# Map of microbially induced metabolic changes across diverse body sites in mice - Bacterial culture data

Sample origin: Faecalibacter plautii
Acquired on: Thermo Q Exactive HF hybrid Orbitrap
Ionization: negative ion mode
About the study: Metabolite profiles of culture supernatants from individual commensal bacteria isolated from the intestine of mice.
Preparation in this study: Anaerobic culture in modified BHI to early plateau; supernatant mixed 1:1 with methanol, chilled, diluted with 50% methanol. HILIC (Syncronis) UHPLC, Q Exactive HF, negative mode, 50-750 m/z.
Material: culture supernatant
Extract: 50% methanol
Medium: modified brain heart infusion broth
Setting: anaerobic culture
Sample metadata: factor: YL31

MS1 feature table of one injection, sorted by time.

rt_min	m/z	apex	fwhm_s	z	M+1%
6.94	129.975	1.8e4	28	-	-
6.94	605.997	1.7e4	6	-	-
6.94	474.840	1.6e4	9	-	-
6.94	429.092	1.4e4	5	-	-
6.94	542.827	1.3e4	6	-	-
6.94	662.827	1.3e4	7	-	-
6.94	732.242	1.2e4	7	-	-
6.94	621.970	1.2e4	5	-	-
6.94	386.938	1.1e4	13	-	-
6.94	553.983	1.1e4	5	-	-
6.94	130.059	1.1e4	7	-	-
6.95	196.946	9.7e4	20	-	-
6.95	344.003	4.4e4	7	-	-
6.95	411.991	3.6e4	6	-	-
6.95	159.869	2.8e4	5	-	-
6.95	344.217	2.6e4	11	-	-
6.95	479.978	2.3e4	7	-	-
6.95	254.161	2.3e4	4	-	-
6.95	538.009	2.2e4	5	-	-
6.95	418.009	1.7e4	6	-	-
6.95	214.048	1.7e4	11	-	-
6.95	485.996	1.6e4	7	-	-
6.95	418.083	1.1e4	3	-	-
6.96	157.871	9.7e4	5	-	-
6.96	470.022	3.6e4	6	-	-
6.96	292.985	2.2e4	19	-	-
6.96	216.134	1.4e4	7	-	-
6.96	274.021	1.3e4	9	-	-
6.96	547.965	1.3e4	6	-	-
6.96	287.970	1.2e4	17	-	-
6.98	348.894	4.8e4	16	-	-
6.98	416.881	4.2e4	13	-	-
6.98	488.059	2.6e4	20	-	-
6.98	620.843	1.6e4	11	-	-
6.98	672.856	1.5e4	11	-	-
6.98	556.047	1.3e4	19	-	-
6.98	360.972	1.1e4	15	-	-
6.98	673.984	1.1e4	4	-	-
6.98	602.052	1.1e4	20	-	-
6.99	394.889	1.0e5	20	-	-
6.99	536.882	8.8e4	11	-	-
6.99	588.895	6.8e4	9	1	10
6.99	604.869	4.5e4	10	-	-
6.99	484.868	3.5e4	12	-	-
6.99	280.907	3.0e4	20	-	-
6.99	462.876	2.8e4	20	-	-
6.99	552.856	2.4e4	11	-	-
6.99	534.065	2.3e4	24	-	-
6.99	410.863	2.2e4	24	-	-
6.99	395.955	2.1e4	5	-	-
6.99	224.998	2.1e4	13	-	-
6.99	342.876	2.1e4	29	-	-
6.99	181.965	1.7e4	4	-	-
6.99	656.882	1.5e4	11	-	-
6.99	383.228	1.3e4	8	-	-
7.00	269.111	7.6e4	17	1	12
7.00	159.869	4.1e4	5	-	-
7.00	259.981	3.3e4	5	-	-
7.00	327.968	3.0e4	5	-	-
7.00	337.098	2.3e4	15	-	-
7.00	299.918	2.1e4	31	-	-
7.01	112.979	1.7e4	4	-	-
7.02	112.977	2.2e4	9	-	-
7.02	112.976	1.8e4	8	-	-
7.02	95.976	1.4e4	3	-	-
7.03	423.017	1.0e5	5	1	13
7.03	329.027	6.2e4	5	1	13
7.03	491.004	6.1e4	5	1	18
7.03	543.017	6.0e4	5	1	18
7.03	429.152	5.8e4	3	1	24
7.03	261.040	5.6e4	5	-	-
7.03	293.051	4.5e4	5	1	10
7.03	497.140	3.9e4	3	-	-
7.03	558.991	3.9e4	4	-	-
7.03	349.011	3.8e4	5	1	13
7.03	611.005	3.4e4	5	-	-
7.03	225.063	3.1e4	3	-	-
7.03	416.998	2.9e4	4	-	-
7.03	397.014	2.7e4	5	-	-
7.03	465.001	2.4e4	4	-	-
7.03	678.992	2.3e4	5	-	-
7.03	263.037	2.3e4	4	-	-
7.03	626.979	2.2e4	5	-	-
7.03	565.127	1.8e4	3	-	-
7.03	309.024	1.7e4	5	-	-
7.03	311.106	1.7e4	5	-	-
7.03	334.176	1.6e4	6	-	-
7.03	556.174	1.5e4	5	-	-
7.03	484.986	1.4e4	4	-	-
7.03	249.087	1.3e4	3	-	-
7.03	552.973	1.2e4	5	-	-
7.03	532.989	1.1e4	4	-	-
7.03	346.062	1.0e4	7	-	-
7.03	272.066	1.0e4	4	-	-
7.04	278.074	3.6e4	7	-	-
7.04	112.964	2.6e4	5	-	-
7.04	488.187	2.0e4	5	-	-
7.04	113.989	1.7e4	27	-	-
7.04	455.100	1.7e4	7	-	-
7.04	116.050	1.5e4	5	-	-
7.04	530.863	1.4e4	17	-	-
7.04	194.891	1.1e4	17	-	-
7.04	478.850	1.1e4	19	-	-
7.05	84.990	8.5e4	21	-	-
7.05	112.977	1.6e4	10	-	-
7.05	113.009	1.5e4	9	-	-
7.05	206.048	1.2e4	11	-	-
7.05	256.919	1.1e4	28	-	-
7.06	192.928	3.6e4	15	-	-
7.06	376.186	2.4e4	8	1	21
7.07	112.995	1.8e4	9	-	-
7.07	151.996	1.6e4	19	-	-
7.09	331.107	8.0e4	14	-	-
7.10	112.963	1.7e4	3	-	-
7.10	112.975	1.7e4	3	-	-
7.10	569.255	1.6e4	9	1	27
7.10	551.318	1.3e4	23	1	35
7.10	239.076	1.3e4	5	-	-
7.10	354.129	1.2e4	8	-	-
7.10	442.101	1.1e4	3	-	-
7.11	487.979	5.5e4	5	1	11
7.11	435.965	3.4e4	6	-	-
7.11	356.138	2.3e4	5	-	-
7.11	555.966	2.2e4	7	-	-
7.11	571.940	1.4e4	6	-	-
7.11	263.139	1.1e4	4	-	-
7.11	523.037	1.1e4	3	-	-
7.11	409.309	1.1e4	28	-	-
7.11	646.255	1.1e4	12	-	-
7.11	639.927	1.1e4	5	-	-
7.11	623.953	1.1e4	6	-	-
7.12	232.004	9.3e4	5	1	5
7.12	293.973	8.9e4	6	1	8
7.12	401.196	7.4e4	4	1	19
7.12	367.978	5.3e4	5	-	-
7.12	361.960	3.8e4	5	-	-
7.12	299.991	3.5e4	5	-	-
7.12	206.001	3.4e4	6	-	-
7.12	387.062	3.0e4	5	-	-
7.12	429.947	3.0e4	5	-	-
7.12	260.056	2.8e4	6	-	-
7.12	503.953	2.5e4	6	-	-
7.12	397.018	2.5e4	5	-	-
7.12	372.212	2.1e4	4	-	-
7.12	345.119	2.0e4	3	-	-
7.12	288.122	2.0e4	4	-	-
7.12	400.087	1.9e4	31	-	-
7.12	455.050	1.7e4	3	-	-
7.12	497.934	1.6e4	6	-	-
7.12	341.976	1.5e4	4	-	-
7.12	217.030	1.4e4	5	-	-
7.12	273.989	1.3e4	5	-	-
7.12	207.998	1.2e4	5	-	-
7.12	328.902	1.2e4	26	-	-
7.12	467.080	1.1e4	3	-	-
7.12	253.142	1.1e4	4	-	-
7.13	299.114	7.2e4	4	1	20
7.13	112.977	1.5e4	9	-	-
7.13	188.035	1.4e4	6	-	-
7.13	255.041	1.1e4	7	-	-
7.14	100.040	1.3e4	7	-	-
7.15	112.963	8.9e4	7	-	-
7.15	249.807	2.7e4	9	-	-
7.15	260.915	1.5e4	31	-	-
7.16	466.078	6.6e4	29	1	15
7.16	352.085	3.5e4	50	1	14
7.16	112.995	1.2e4	3	-	-
7.16	248.079	1.1e4	6	-	-
7.18	420.072	3.3e4	30	1	14
7.18	318.148	1.7e4	5	-	-
7.19	331.103	5.9e4	9	-	-
7.19	239.103	1.6e4	5	-	-
7.19	112.995	1.4e4	11	-	-
7.19	364.186	1.3e4	11	-	-
7.20	112.977	1.8e4	5	-	-
7.20	298.176	1.1e4	19	-	-
7.21	188.932	5.0e4	41	-	-
7.22	249.807	5.2e4	12	-	-
7.22	482.051	2.0e4	29	-	-
7.22	191.928	2.0e4	38	-	-
7.22	286.103	1.1e4	6	-	-
7.23	351.041	5.6e4	7	1	10
7.23	261.123	4.6e4	4	1	13
7.23	419.028	2.3e4	6	-	-
7.23	157.869	1.9e4	13	1	13
7.23	305.035	1.8e4	7	-	-
7.23	299.027	1.7e4	7	-	-
7.23	329.110	1.1e4	4	-	-
7.25	113.007	5.6e4	4	-	-
7.25	367.014	1.2e4	7	-	-
7.26	185.056	2.0e4	8	-	-
7.27	180.878	8.9e4	14	-	-
7.27	316.738	4.6e4	19	-	-
7.27	316.186	3.9e4	7	1	19
7.27	318.736	2.3e4	17	-	-
7.27	277.118	1.9e4	8	-	-
7.27	343.197	1.3e4	4	-	-
7.27	470.224	1.2e4	5	-	-
7.27	392.181	1.1e4	5	-	-
7.28	228.798	1.7e4	13	-	-
7.28	147.941	1.1e4	32	-	-
7.30	521.184	3.9e4	7	1	25
7.30	144.943	2.8e4	38	-	-
7.30	226.799	2.2e4	14	-	-
7.30	391.197	1.3e4	4	-	-
7.31	112.963	6.2e4	8	-	-
7.31	105.960	3.9e4	39	-	-
7.31	333.030	3.7e4	7	1	11
7.31	401.017	1.1e4	6	-	-
7.32	311.048	7.4e4	6	1	9
7.32	358.197	6.9e4	6	1	19
7.32	105.989	6.6e4	63	-	-
7.32	113.008	5.6e4	5	-	-
7.32	414.064	3.2e4	43	-	-
7.32	265.043	2.1e4	6	-	-
7.32	599.317	1.3e4	7	1	34
7.32	380.179	1.3e4	4	-	-
7.32	349.004	1.1e4	5	-	-
7.33	102.948	9.5e4	41	-	-
7.33	300.134	7.0e4	5	1	16
7.33	226.801	4.4e4	13	-	-
7.33	354.163	4.1e4	5	1	15
7.33	192.928	3.8e4	16	-	-
7.33	372.212	2.7e4	6	1	20
7.33	368.121	1.5e4	4	-	-
7.33	399.090	1.5e4	33	-	-
7.34	240.098	1.2e4	4	-	-
7.36	430.028	1.1e4	26	-	-
7.37	299.121	4.0e4	8	1	12
7.38	112.963	5.0e4	12	-	-
7.38	146.082	3.4e4	5	-	-
7.38	333.074	2.5e4	4	-	-
7.38	397.975	1.1e4	5	-	-
7.40	303.095	7.7e4	4	1	13
7.40	255.131	7.0e4	4	1	9
7.40	252.045	2.8e4	5	-	-
7.40	329.988	2.2e4	6	-	-
7.40	228.084	2.0e4	9	-	-
7.40	320.032	1.9e4	4	-	-
7.40	272.160	1.9e4	5	-	-
7.40	289.955	1.9e4	7	-	-
7.40	257.161	1.8e4	4	-	-
7.40	347.121	1.7e4	6	-	-
7.40	103.003	1.5e4	21	-	-
7.40	523.087	1.2e4	14	-	-
7.40	371.082	1.2e4	4	-	-
7.41	384.027	6.1e4	5	-	-
7.41	455.100	6.0e4	12	1	17
7.41	332.014	5.6e4	5	1	13
7.41	399.094	2.9e4	35	-	-
7.41	270.035	2.5e4	5	-	-
7.41	400.001	2.2e4	5	-	-
7.41	156.063	2.0e4	6	-	-
7.41	142.981	1.7e4	6	-	-
7.41	452.014	1.7e4	5	-	-
7.41	397.069	1.4e4	5	-	-
7.41	274.118	1.3e4	6	-	-
7.41	101.024	1.3e4	19	-	-
7.41	303.166	1.3e4	5	-	-
7.41	699.318	1.2e4	4	-	-
7.41	286.956	1.2e4	8	-	-
7.41	119.976	1.1e4	14	-	-
7.41	409.095	1.1e4	16	-	-
7.41	406.197	1.1e4	5	-	-
7.42	383.121	9.8e4	4	1	21
7.42	84.990	8.0e4	21	-	-
7.42	161.045	7.5e4	15	1	6
7.42	465.171	5.7e4	5	-	-
7.42	238.024	2.8e4	4	-	-
7.42	202.048	2.4e4	4	-	-
7.42	140.985	1.7e4	29	-	-
7.42	451.108	1.5e4	4	-	-
7.42	347.977	1.2e4	6	-	-
7.42	287.955	1.2e4	7	-	-
7.42	306.011	1.1e4	4	-	-
7.42	405.102	1.1e4	4	-	-
7.43	341.107	8.5e4	11	1	12
7.43	325.995	5.2e4	5	1	10
7.43	533.158	1.5e4	5	-	-
7.43	377.084	1.2e4	9	-	-
7.44	560.274	1.6e4	9	1	28
7.46	135.970	4.2e4	66	-	-
7.46	286.103	1.9e4	5	-	-
7.46	350.171	1.4e4	7	-	-
7.46	215.055	1.1e4	11	-	-
7.46	401.239	1.1e4	5	-	-
7.46	83.025	1.1e4	50	-	-
7.47	184.072	2.4e4	5	-	-
7.47	297.144	2.0e4	4	-	-
7.47	545.281	1.5e4	9	1	37
7.48	372.212	2.7e4	7	1	21
7.48	587.266	2.0e4	5	1	35
7.48	369.224	1.2e4	3	-	-
7.50	213.124	4.7e4	14	1	11
7.50	146.923	3.2e4	72	-	-
7.50	595.271	2.6e4	6	1	30
7.50	288.122	1.2e4	5	-	-
7.50	240.098	1.2e4	4	-	-
7.51	153.032	1.1e5	4	-	-
7.51	265.118	8.9e4	5	1	12
7.51	144.977	1.1e4	28	-	-
7.52	134.864	8.8e4	9	-	-
7.52	159.869	6.6e4	9	-	-
7.52	134.865	5.9e4	9	-	-
7.52	136.862	3.8e4	8	-	-
7.52	469.115	1.2e4	5	-	-
7.53	245.095	3.8e4	6	1	12
7.53	98.972	3.5e4	24	-	-
7.53	457.192	1.6e4	5	1	19
7.53	85.999	1.5e4	43	-	-
7.53	157.869	1.5e4	11	-	-
7.53	398.189	1.3e4	9	-	-
7.55	180.875	1.1e4	10	-	-
7.56	749.349	3.8e4	24	-	-
7.56	304.132	2.2e4	3	-	-
7.57	166.054	9.2e4	64	-	-
7.57	291.145	6.2e4	4	1	11
7.57	180.878	5.6e4	11	-	-
7.57	284.098	4.6e4	59	-	-
7.57	337.150	4.4e4	4	1	16
7.57	249.807	3.5e4	8	-	-
7.57	585.302	1.3e4	6	1	38
7.58	247.809	8.8e4	12	-	-
7.58	392.181	3.3e4	4	1	22
7.58	210.124	2.4e4	5	-	-
7.60	274.176	5.1e4	4	1	10
7.61	193.072	4.6e4	5	1	8
7.61	561.277	2.0e4	2	-	-
7.61	468.895	1.8e4	15	-	-
7.61	572.274	1.1e4	3	-	-
7.62	113.007	5.8e4	14	-	-
7.63	210.087	6.8e4	5	1	9
7.63	429.233	1.5e4	5	-	-
7.63	333.105	1.2e4	3	-	-
7.63	488.059	1.1e4	13	-	-
7.65	523.250	1.0e5	7	1	23
7.65	265.118	8.4e4	5	1	12
7.65	384.934	6.9e4	11	1	9
7.65	112.963	6.3e4	8	-	-
7.65	452.921	4.3e4	11	-	-
7.65	400.907	2.3e4	12	-	-
7.65	372.212	2.3e4	4	-	-
7.65	520.908	2.2e4	10	-	-
7.65	554.231	2.2e4	8	-	-
7.65	591.237	1.7e4	5	1	21
7.65	470.223	1.5e4	9	1	27
7.65	611.266	1.4e4	3	-	-
7.65	112.977	1.2e4	13	-	-
7.65	536.882	1.2e4	11	-	-
7.66	516.247	8.6e4	5	1	25
7.66	628.261	3.9e4	5	1	21
7.66	184.072	2.7e4	7	-	-
7.66	112.993	1.3e4	14	-	-
7.66	181.976	1.3e4	12	-	-
7.66	584.235	1.1e4	5	-	-
7.66	340.147	1.1e4	5	-	-
7.67	114.055	8.2e4	5	1	6
7.67	257.077	7.7e4	5	1	11
7.67	272.160	6.9e4	5	1	11
7.67	182.043	6.0e4	5	-	-
7.67	586.286	2.1e4	5	1	32
7.69	113.008	5.6e4	3	-	-
7.69	259.985	1.7e4	5	-	-
7.70	553.228	7.8e4	15	1	33
7.70	286.092	5.4e4	4	1	9
7.70	629.328	1.3e4	5	1	36
7.70	112.978	1.2e4	8	-	-
7.70	621.215	1.1e4	14	-	-
7.70	272.135	1.1e4	4	-	-
7.71	84.990	4.9e4	20	-	-
7.71	401.128	4.7e4	17	1	15
7.71	226.130	4.3e4	4	1	9
7.71	323.082	3.0e4	5	1	11
7.71	378.177	1.2e4	5	-	-
7.71	271.069	1.1e4	5	-	-
7.71	302.171	1.1e4	10	-	-
7.72	344.181	5.0e4	5	-	-
7.72	274.118	4.4e4	3	1	14
7.72	657.323	3.7e4	16	1	38
7.72	391.069	1.2e4	5	-	-
7.74	618.258	3.0e4	8	1	40
7.75	215.066	8.5e4	5	1	7
7.75	289.079	8.3e4	4	1	12
7.75	156.077	6.9e4	5	-	-
7.75	284.160	5.6e4	5	1	15
7.75	113.008	2.9e4	7	-	-
7.75	359.132	1.4e4	5	-	-
7.75	283.053	1.2e4	5	-	-
7.76	243.061	7.0e4	5	1	8
7.76	470.187	4.1e4	5	1	20
7.76	461.271	3.1e4	5	1	22
7.76	328.186	3.0e4	5	1	21
7.76	193.072	2.0e4	5	-	-
7.76	237.098	1.8e4	5	-	-
7.76	357.066	1.3e4	4	-	-
7.76	312.116	1.3e4	5	-	-
7.77	285.105	1.0e5	8	-	-
7.77	588.196	3.4e4	4	-	-
7.77	228.098	3.2e4	5	-	-
7.77	401.067	1.8e4	5	-	-
